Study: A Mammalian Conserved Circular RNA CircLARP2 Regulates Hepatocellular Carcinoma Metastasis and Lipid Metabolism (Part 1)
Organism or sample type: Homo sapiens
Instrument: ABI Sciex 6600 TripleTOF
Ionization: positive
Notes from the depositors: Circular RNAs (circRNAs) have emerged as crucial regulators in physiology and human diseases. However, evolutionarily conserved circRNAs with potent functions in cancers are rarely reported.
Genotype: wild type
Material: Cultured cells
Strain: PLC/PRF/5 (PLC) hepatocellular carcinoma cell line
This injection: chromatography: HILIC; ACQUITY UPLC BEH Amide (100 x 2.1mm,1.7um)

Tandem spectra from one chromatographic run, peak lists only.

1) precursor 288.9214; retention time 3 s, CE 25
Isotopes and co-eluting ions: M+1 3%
[90.9769 999]
[220.9340 586]

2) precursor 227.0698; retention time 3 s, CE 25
[84.9601 472]
[90.9769 999]
[102.9706 80]
[125.9862 233]
[143.9966 359]
[158.9637 178]
[162.0068 45]
[163.0275 113]
[167.0129 77]
[186.0434 51]

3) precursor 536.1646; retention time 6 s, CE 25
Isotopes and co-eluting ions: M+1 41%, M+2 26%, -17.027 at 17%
[90.9770 234]
[149.0444 67]
[167.0553 201]
[223.0625 71]
[281.0516 108]
[299.0612 999]
[344.9785 96]
[359.0278 124]
[415.0363 209]
[503.1032 87]

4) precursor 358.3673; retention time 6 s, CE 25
[90.9770 66]
[168.9633 28]
[214.8248 20]
[220.9341 26]
[221.9379 16]
[298.8774 61]
[298.9189 14]
[339.9034 14]
[340.3582 16]
[358.3674 999]

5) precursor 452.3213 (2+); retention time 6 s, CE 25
[89.0599 377]
[90.9769 858]
[107.9668 277]
[145.1220 661]
[155.0700 365]
[163.1324 999]
[217.1069 383]
[239.1488 321]
[255.1593 326]
[317.1945 753]

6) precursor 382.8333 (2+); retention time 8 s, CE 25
[80.9482 70]
[90.9768 147]
[95.0856 45]
[109.1012 55]
[184.8881 136]
[213.8480 86]
[246.8587 257]
[246.9438 60]
[264.8699 225]
[314.8459 999]

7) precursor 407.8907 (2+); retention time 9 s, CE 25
[80.9479 209]
[81.7904 90]
[90.9769 870]
[195.1220 166]
[215.8032 128]
[220.9340 999]
[241.5982 104]
[337.8670 152]
[546.1635 93]
[629.2640 88]

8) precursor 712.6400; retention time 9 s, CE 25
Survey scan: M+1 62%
[90.9772 679]
[108.1024 274]
[347.3928 296]
[408.0588 337]
[411.3476 314]
[439.3786 351]
[467.4073 788]
[495.4392 999]
[554.0216 300]
[630.4610 330]

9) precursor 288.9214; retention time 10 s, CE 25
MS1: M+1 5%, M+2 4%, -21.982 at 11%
[90.9769 999]
[220.9340 595]

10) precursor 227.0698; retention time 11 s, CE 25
[84.9601 339]
[90.9769 999]
[102.9705 55]
[125.9862 150]
[143.9965 258]
[158.9638 157]
[162.0071 28]
[163.0275 73]
[167.0126 52]
[186.0435 29]

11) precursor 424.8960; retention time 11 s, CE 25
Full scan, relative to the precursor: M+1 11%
[80.9482 42]
[90.9769 601]
[102.1279 38]
[158.9638 43]
[220.9340 999]
[288.9212 707]
[328.8615 40]
[356.8502 92]
[374.8576 32]
[378.8408 35]

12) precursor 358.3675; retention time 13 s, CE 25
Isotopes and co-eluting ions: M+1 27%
[80.9481 14]
[90.9770 64]
[152.9469 15]
[161.0181 12]
[168.9626 35]
[220.9337 33]
[221.9370 19]
[298.8773 70]
[298.9183 15]
[358.3674 999]

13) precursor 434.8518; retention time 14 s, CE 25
[80.9481 340]
[89.0596 74]
[90.9770 999]
[106.9503 99]
[184.8880 103]
[220.9344 991]
[288.9207 538]
[290.0164 81]
[298.8670 114]
[308.8112 81]

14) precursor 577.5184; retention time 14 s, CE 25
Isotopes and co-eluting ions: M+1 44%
[81.0705 148]
[83.0859 152]
[85.1016 94]
[90.9770 119]
[95.0860 155]
[97.1015 109]
[109.1012 91]
[265.2524 111]
[288.9221 83]
[577.5148 999]

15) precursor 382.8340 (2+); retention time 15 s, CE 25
[80.9482 118]
[81.0701 46]
[90.9769 134]
[184.8884 143]
[246.8586 281]
[246.9467 92]
[264.8693 212]
[314.8462 999]
[336.8950 67]
[360.0302 61]

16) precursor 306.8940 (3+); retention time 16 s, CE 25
[88.1124 58]
[90.9770 999]
[158.9637 86]
[214.7693 57]
[216.8987 65]
[238.9068 180]
[246.8575 48]
[260.8867 78]
[264.8699 53]
[289.1801 94]

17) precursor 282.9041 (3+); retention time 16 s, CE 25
[80.9481 262]
[81.0700 230]
[89.0599 692]
[95.0858 249]
[109.1012 286]
[133.0851 511]
[218.9467 204]
[247.1686 663]
[265.1796 999]
[265.2157 688]

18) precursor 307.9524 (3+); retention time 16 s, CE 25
[90.9771 999]
[220.9053 588]
[226.8923 511]
[243.9214 827]
[244.9029 282]
[258.8947 217]
[266.9284 399]
[284.9387 428]
[285.0101 182]
[684.2550 180]

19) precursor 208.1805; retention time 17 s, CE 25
[84.9600 999]
[102.9704 164]
[120.9808 49]
[125.9861 479]
[139.1227 74]
[143.9965 719]
[162.0070 94]
[167.0124 152]
[186.0438 57]
[208.1812 676]

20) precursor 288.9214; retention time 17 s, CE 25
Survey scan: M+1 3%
[90.9769 999]
[220.9341 586]

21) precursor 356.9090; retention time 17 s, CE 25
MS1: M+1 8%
[80.9482 22]
[90.9769 581]
[158.9637 42]
[220.9340 999]
[226.9511 26]
[288.9213 480]
[328.8635 35]

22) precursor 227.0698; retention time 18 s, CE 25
[84.9601 295]
[90.9769 999]
[102.9704 48]
[125.9861 137]
[143.9965 242]
[158.9638 180]
[162.0070 29]
[163.0274 67]
[167.0125 46]
[186.0430 32]

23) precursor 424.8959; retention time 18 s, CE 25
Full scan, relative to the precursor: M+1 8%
[80.9482 33]
[90.9769 531]
[96.9219 25]
[158.9637 32]
[220.9340 999]
[226.9522 34]
[239.1496 25]
[288.9211 697]
[356.8486 56]
[374.8604 49]

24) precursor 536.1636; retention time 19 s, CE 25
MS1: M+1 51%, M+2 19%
[80.9481 111]
[90.9769 256]
[149.0445 95]
[167.0554 182]
[239.0954 104]
[281.0516 109]
[299.0612 999]
[344.9756 88]
[359.0271 144]
[415.0345 209]

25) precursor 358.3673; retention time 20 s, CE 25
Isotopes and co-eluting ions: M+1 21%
[80.9480 30]
[90.9769 73]
[161.0184 18]
[168.9632 38]
[220.9338 32]
[221.9379 16]
[290.0078 14]
[298.8766 66]
[298.9209 21]
[358.3672 999]

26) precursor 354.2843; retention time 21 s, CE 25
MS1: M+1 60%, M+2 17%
[80.9482 43]
[87.0443 47]
[90.9771 191]
[91.0575 36]
[103.0755 999]
[119.0704 45]
[163.1327 40]
[175.1324 58]
[224.9551 48]
[258.8938 42]

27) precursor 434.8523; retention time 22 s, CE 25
[80.9483 484]
[90.9770 933]
[155.0699 96]
[184.8890 165]
[214.8748 196]
[220.9336 999]
[226.8917 88]
[288.9217 450]
[308.8111 117]
[366.8656 107]

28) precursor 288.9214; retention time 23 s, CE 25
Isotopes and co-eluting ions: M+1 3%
[90.9769 999]
[220.9340 582]

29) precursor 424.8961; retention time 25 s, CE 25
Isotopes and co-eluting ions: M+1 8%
[80.9482 32]
[90.9769 543]
[102.1273 36]
[220.9340 999]
[226.9512 29]
[288.9212 771]
[328.8647 31]
[356.8480 72]
[374.8564 42]
[378.8364 39]

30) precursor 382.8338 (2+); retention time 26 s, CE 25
[80.9482 186]
[81.0703 59]
[90.9769 124]
[95.0857 64]
[109.1010 72]
[184.8889 112]
[246.8594 242]
[246.9440 174]
[264.8694 184]
[314.8460 999]

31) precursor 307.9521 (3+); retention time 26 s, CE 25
[90.9770 821]
[202.8950 462]
[220.9051 999]
[226.8926 679]
[243.9218 990]
[244.9037 494]
[266.9297 538]
[284.9371 549]
[285.0087 253]
[290.1804 254]

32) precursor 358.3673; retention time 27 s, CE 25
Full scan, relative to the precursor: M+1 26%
[80.9480 17]
[90.9768 51]
[161.0184 14]
[168.9638 36]
[214.0459 15]
[220.9339 25]
[221.9375 15]
[298.8772 61]
[298.9215 19]
[358.3672 999]

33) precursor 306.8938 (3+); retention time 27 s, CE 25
[90.9769 999]
[158.9638 86]
[214.0572 46]
[216.8992 64]
[238.9067 198]
[246.8585 38]
[260.8876 92]
[264.8687 55]
[266.8924 50]
[289.1795 97]

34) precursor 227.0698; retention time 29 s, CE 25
[84.9600 285]
[90.9769 999]
[102.9705 44]
[125.9861 140]
[143.9965 214]
[158.9637 164]
[162.0077 27]
[163.0273 69]
[167.0128 42]
[186.0430 27]

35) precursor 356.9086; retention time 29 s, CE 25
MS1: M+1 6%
[90.9770 564]
[158.9640 35]
[220.9340 999]
[226.9523 31]
[288.9213 467]

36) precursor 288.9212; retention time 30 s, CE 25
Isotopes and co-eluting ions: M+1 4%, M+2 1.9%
[90.9769 999]
[220.9340 584]

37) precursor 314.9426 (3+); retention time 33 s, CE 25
[90.9772 193]
[184.8885 385]
[203.1274 794]
[246.8587 407]
[250.9007 724]
[259.1902 416]
[264.8692 386]
[268.9108 999]
[280.2341 177]
[298.2452 172]

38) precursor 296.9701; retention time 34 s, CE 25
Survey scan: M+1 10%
[80.9482 91]
[90.9770 103]
[95.0858 87]
[214.9171 190]
[232.9277 999]
[250.9381 582]
[255.9437 150]
[256.2629 125]
[261.2209 81]
[279.2311 365]

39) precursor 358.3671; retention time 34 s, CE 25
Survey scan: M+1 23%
[90.9770 60]
[168.9629 33]
[214.0456 16]
[220.9338 25]
[221.9381 21]
[248.8992 12]
[290.0072 16]
[298.8769 48]
[298.9162 13]
[358.3674 999]

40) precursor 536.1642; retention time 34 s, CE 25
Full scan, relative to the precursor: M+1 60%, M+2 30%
[80.9485 102]
[90.9770 252]
[167.0550 225]
[220.9341 95]
[281.0514 120]
[299.0611 999]
[344.9760 99]
[359.0278 135]
[415.0341 254]
[503.1076 112]

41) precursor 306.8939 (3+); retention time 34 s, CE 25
[90.9770 999]
[158.9639 97]
[216.8994 73]
[238.9068 203]
[246.8603 27]
[260.8890 93]
[264.8698 31]
[266.8924 34]
[271.1690 27]
[289.1788 80]

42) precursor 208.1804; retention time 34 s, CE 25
[84.9600 999]
[102.9704 168]
[120.9810 53]
[125.9861 504]
[139.1227 82]
[143.9965 799]
[162.0070 123]
[167.0126 167]
[186.0430 68]
[208.1816 721]

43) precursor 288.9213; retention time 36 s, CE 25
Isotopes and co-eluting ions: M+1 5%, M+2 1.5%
[90.9769 999]
[220.9340 572]

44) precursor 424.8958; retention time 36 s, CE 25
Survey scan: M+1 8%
[90.9770 534]
[95.0856 36]
[158.9637 32]
[220.9341 999]
[226.9513 51]
[239.1488 36]
[288.9213 703]
[328.8614 46]
[356.8480 53]
[378.8368 30]

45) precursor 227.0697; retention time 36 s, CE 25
[84.9601 275]
[90.9769 999]
[102.9706 39]
[125.9863 130]
[143.9966 226]
[158.9637 157]
[162.0069 29]
[163.0274 63]
[167.0126 52]
[186.0431 30]

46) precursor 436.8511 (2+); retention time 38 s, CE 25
[80.9483 91]
[82.9456 80]
[90.9770 471]
[115.8784 43]
[149.0229 51]
[213.9513 120]
[220.9340 999]
[232.9094 44]
[288.9213 884]
[300.8949 61]

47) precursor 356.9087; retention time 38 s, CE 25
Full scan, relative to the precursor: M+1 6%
[90.9770 610]
[158.9635 31]
[220.9341 999]
[226.9513 30]
[288.9213 443]
[328.8594 25]

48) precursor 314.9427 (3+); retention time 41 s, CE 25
[90.9769 182]
[139.1117 155]
[184.8885 238]
[203.1274 587]
[246.8587 286]
[250.9005 621]
[259.1898 355]
[264.8693 267]
[268.9107 999]
[280.2343 156]

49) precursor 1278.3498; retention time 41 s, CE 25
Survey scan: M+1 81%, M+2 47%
[167.0546 478]
[203.2255 321]
[214.2723 706]
[225.0435 411]
[239.0947 984]
[299.0607 999]
[355.0681 747]
[359.0258 536]
[429.0892 421]
[946.4894 322]

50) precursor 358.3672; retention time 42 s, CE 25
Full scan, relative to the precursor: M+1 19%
[90.9770 80]
[116.0528 14]
[168.9624 22]
[216.2425 15]
[220.9338 24]
[221.9376 17]
[289.9251 17]
[298.8771 41]
[298.9194 16]
[358.3672 999]

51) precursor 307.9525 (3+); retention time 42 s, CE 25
[90.9769 999]
[202.8956 119]
[214.0677 161]
[220.9060 390]
[226.8929 297]
[242.9061 175]
[243.9213 261]
[244.9037 188]
[266.9281 218]
[284.9366 241]

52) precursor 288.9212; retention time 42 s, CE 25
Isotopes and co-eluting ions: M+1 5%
[90.9769 999]
[220.9340 603]

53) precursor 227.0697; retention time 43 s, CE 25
[84.9601 274]
[90.9769 999]
[102.9703 39]
[125.9862 137]
[143.9966 220]
[158.9637 170]
[162.0074 30]
[163.0273 69]
[167.0125 50]
[186.0432 29]

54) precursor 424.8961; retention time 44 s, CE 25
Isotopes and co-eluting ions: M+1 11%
[90.9769 526]
[95.0859 42]
[96.9220 32]
[220.9341 999]
[226.9510 33]
[288.9212 674]
[328.8629 51]
[356.8476 56]
[374.8571 33]
[378.8398 32]

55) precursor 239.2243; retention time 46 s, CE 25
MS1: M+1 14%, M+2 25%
[102.1279 999]

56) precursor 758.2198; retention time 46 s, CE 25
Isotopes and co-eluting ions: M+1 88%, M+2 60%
[80.9480 115]
[167.0546 273]
[184.0730 999]
[225.0423 131]
[239.0932 271]
[299.0612 902]
[355.0684 261]
[359.0267 466]
[415.0335 189]
[441.7686 128]

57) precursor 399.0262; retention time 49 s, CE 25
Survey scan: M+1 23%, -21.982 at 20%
[80.9483 13]
[96.9221 21]
[98.9191 9]
[164.0295 25]
[184.0746 7]
[216.8181 6]
[226.0446 150]
[248.0254 7]
[267.0701 20]
[399.0266 999]

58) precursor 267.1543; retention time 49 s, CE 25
[122.0712 42]
[136.0614 999]
[226.0444 21]

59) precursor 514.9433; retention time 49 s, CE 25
[80.9482 142]
[96.9220 101]
[160.0422 59]
[164.0291 145]
[213.8805 80]
[226.0448 96]
[335.1050 39]
[379.0684 62]
[399.0261 999]
[456.9843 221]

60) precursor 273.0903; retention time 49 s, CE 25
[80.9484 52]
[96.9220 391]
[98.9193 148]
[141.0845 32]
[159.0278 97]
[174.0136 87]
[205.0677 69]
[213.0840 38]
[232.0612 62]
[273.0896 999]

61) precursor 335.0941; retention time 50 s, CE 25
[80.9482 205]
[82.9453 113]
[90.9770 69]
[114.0371 72]
[160.0426 949]
[176.0703 837]
[189.0691 67]
[210.0497 102]
[217.0639 113]
[335.0945 999]

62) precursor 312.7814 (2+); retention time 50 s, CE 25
[80.9483 915]
[160.0342 434]
[162.0501 182]
[176.0404 184]
[176.0655 564]
[177.0688 999]
[181.0093 850]
[196.8650 333]
[245.0812 138]
[271.2254 237]

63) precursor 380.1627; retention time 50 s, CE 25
[160.0334 97]
[176.0408 183]
[176.0655 999]
[204.0063 437]
[205.0093 274]
[206.0397 96]
[238.0267 160]
[239.0300 267]
[244.0784 212]
[260.0891 126]

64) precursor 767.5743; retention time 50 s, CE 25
[164.0290 381]
[176.0658 999]
[192.0396 201]
[194.0220 218]
[206.0395 310]
[210.0496 437]
[216.9236 187]
[249.0610 496]
[302.0095 558]
[312.0414 606]

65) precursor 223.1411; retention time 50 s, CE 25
[96.9220 57]
[136.0752 9]
[165.0544 11]
[182.0809 8]
[223.1412 999]

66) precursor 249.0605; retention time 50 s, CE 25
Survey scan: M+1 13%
[112.8960 14]
[117.9877 8]
[249.0604 999]

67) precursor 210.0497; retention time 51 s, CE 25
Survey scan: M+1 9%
[88.0761 5]
[106.0864 43]
[118.0864 8]
[146.0186 16]
[210.0497 999]

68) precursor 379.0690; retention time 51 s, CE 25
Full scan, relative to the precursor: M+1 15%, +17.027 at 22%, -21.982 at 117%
[106.9507 311]
[174.9377 168]
[175.0337 82]
[176.0654 68]
[204.0062 999]
[226.0447 116]
[238.0267 584]
[242.9250 83]
[317.0683 56]
[379.0692 752]

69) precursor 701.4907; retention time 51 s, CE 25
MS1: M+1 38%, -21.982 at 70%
[164.0292 9]
[176.0654 62]
[192.0393 30]
[210.0493 27]
[226.0234 21]
[249.0612 28]
[312.0412 18]
[379.0685 9]
[384.0012 12]
[701.4934 999]

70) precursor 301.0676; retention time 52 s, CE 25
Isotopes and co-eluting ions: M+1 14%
[96.9220 999]
[102.0914 68]
[106.9505 77]
[162.0500 118]
[164.0290 295]
[165.0328 320]
[175.0338 606]
[176.0654 136]
[232.8955 70]
[301.0685 685]

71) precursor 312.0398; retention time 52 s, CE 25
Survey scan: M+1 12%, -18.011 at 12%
[176.0380 31]
[176.0654 999]

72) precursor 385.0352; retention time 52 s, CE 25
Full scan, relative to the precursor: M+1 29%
[102.0915 95]
[112.8958 76]
[120.0033 24]
[164.0290 269]
[176.0655 81]
[249.0604 999]
[317.1078 46]

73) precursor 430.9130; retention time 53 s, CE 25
[90.9769 85]
[158.9638 167]
[176.0654 49]
[180.0563 24]
[181.0643 235]
[210.0497 155]
[226.9510 239]
[257.0953 89]
[273.0903 182]
[274.0981 999]

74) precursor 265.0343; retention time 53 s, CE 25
[122.0711 999]
[144.0475 263]
[265.0342 75]

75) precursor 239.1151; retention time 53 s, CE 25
[89.0600 252]
[133.0857 151]
[239.1172 999]

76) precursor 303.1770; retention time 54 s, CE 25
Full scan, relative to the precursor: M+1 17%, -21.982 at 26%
[98.9191 6]
[150.9765 5]
[166.9506 35]
[303.1769 999]

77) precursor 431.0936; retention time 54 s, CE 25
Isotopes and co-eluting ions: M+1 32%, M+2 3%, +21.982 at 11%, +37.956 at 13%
[158.9635 15]
[180.0567 13]
[181.0645 134]
[210.0494 19]
[226.9509 23]
[257.0953 49]
[273.0905 102]
[274.0983 565]
[431.0939 999]

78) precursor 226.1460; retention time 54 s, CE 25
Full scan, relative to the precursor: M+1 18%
[90.9770 130]
[158.9638 19]
[166.0646 5]
[180.1742 10]
[183.0914 15]
[184.0946 20]
[184.1328 10]
[211.1225 261]
[226.1453 999]

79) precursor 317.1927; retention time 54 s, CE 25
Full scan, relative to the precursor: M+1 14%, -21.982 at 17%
[102.0916 14]
[103.0948 6]
[112.8955 6]
[155.0692 6]
[164.0290 22]
[249.0605 49]
[281.2657 6]
[299.2761 5]
[317.1922 999]

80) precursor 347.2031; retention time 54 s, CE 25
[164.0290 283]
[166.9505 367]
[176.0655 444]
[194.0218 495]
[210.0504 448]
[211.0335 313]
[211.0531 956]
[221.0183 376]
[280.0913 999]
[304.1283 265]

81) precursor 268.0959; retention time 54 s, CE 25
[119.0491 34]
[136.0615 999]
[174.0546 338]
[253.1695 208]
[268.0986 923]

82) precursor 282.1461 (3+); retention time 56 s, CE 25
[89.0604 432]
[95.0855 242]
[135.1163 238]
[150.0773 830]
[222.1461 593]
[240.1951 992]
[247.2414 651]
[264.2680 375]
[265.2522 681]
[282.1503 999]

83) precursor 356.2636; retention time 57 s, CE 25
[103.0756 581]
[135.0024 263]
[147.1013 521]
[176.0655 999]
[198.0522 386]
[262.0970 315]
[322.2635 274]
[339.2375 350]

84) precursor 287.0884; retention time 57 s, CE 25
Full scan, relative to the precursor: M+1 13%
[86.0969 23]
[135.0028 27]
[150.9765 999]
[151.9506 24]
[226.1801 25]
[227.1830 64]
[245.1722 42]
[252.2027 96]
[270.2122 55]
[287.0895 120]

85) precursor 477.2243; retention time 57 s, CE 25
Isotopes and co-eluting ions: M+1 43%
[102.1279 507]
[112.8956 14]
[114.8929 10]
[320.1028 14]
[477.2231 999]

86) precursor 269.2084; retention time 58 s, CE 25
[81.0703 33]
[95.0858 38]
[121.1010 35]
[141.1272 58]
[155.1427 41]
[215.1790 50]
[226.1459 999]
[227.1537 40]
[233.1893 52]
[251.2001 251]

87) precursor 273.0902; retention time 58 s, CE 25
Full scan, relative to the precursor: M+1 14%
[273.0899 999]
[273.1588 25]
[273.2605 23]

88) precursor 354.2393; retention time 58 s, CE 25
[103.0755 282]
[261.0209 65]
[277.2522 80]
[282.2785 424]
[292.2629 76]
[294.2786 106]
[302.2473 52]
[311.3048 179]
[320.2578 999]
[337.2843 446]

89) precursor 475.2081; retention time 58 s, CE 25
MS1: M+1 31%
[112.8958 31]
[135.0025 31]
[135.9770 10]
[150.9759 12]
[180.0026 13]
[216.7693 8]
[265.0326 10]
[270.9766 16]
[333.1095 16]
[475.2068 999]

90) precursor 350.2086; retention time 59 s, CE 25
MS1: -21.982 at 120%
[112.8962 38]
[135.0026 28]
[151.9517 28]
[164.0294 50]
[171.1197 28]
[180.0027 35]
[244.2273 65]
[258.2419 42]
[288.2525 48]
[350.2133 999]

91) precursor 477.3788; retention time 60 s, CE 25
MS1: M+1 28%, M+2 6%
[102.1279 999]

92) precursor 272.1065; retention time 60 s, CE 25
[106.0866 12]
[132.1021 10]
[135.9770 18]
[146.1174 16]
[212.1629 12]
[214.0057 11]
[237.1843 11]
[254.2100 19]
[254.2478 19]
[272.1063 999]

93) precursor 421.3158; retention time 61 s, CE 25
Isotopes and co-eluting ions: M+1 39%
[376.2585 999]
[394.2694 24]
[421.3165 53]

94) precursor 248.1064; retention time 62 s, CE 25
[105.0338 9]
[112.8958 28]
[125.0229 8]
[180.0031 17]
[221.9662 11]
[230.2384 18]
[231.0848 10]
[248.1063 999]

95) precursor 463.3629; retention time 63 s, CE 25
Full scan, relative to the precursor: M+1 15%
[88.1124 999]

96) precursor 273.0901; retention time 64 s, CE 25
[90.9772 10]
[273.0900 999]

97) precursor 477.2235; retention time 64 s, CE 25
[102.1279 999]

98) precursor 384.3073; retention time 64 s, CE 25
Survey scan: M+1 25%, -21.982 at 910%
[384.3073 999]

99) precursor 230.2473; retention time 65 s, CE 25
[170.1173 13]
[212.2368 21]
[230.2472 999]

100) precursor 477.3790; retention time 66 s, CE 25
[102.1279 999]
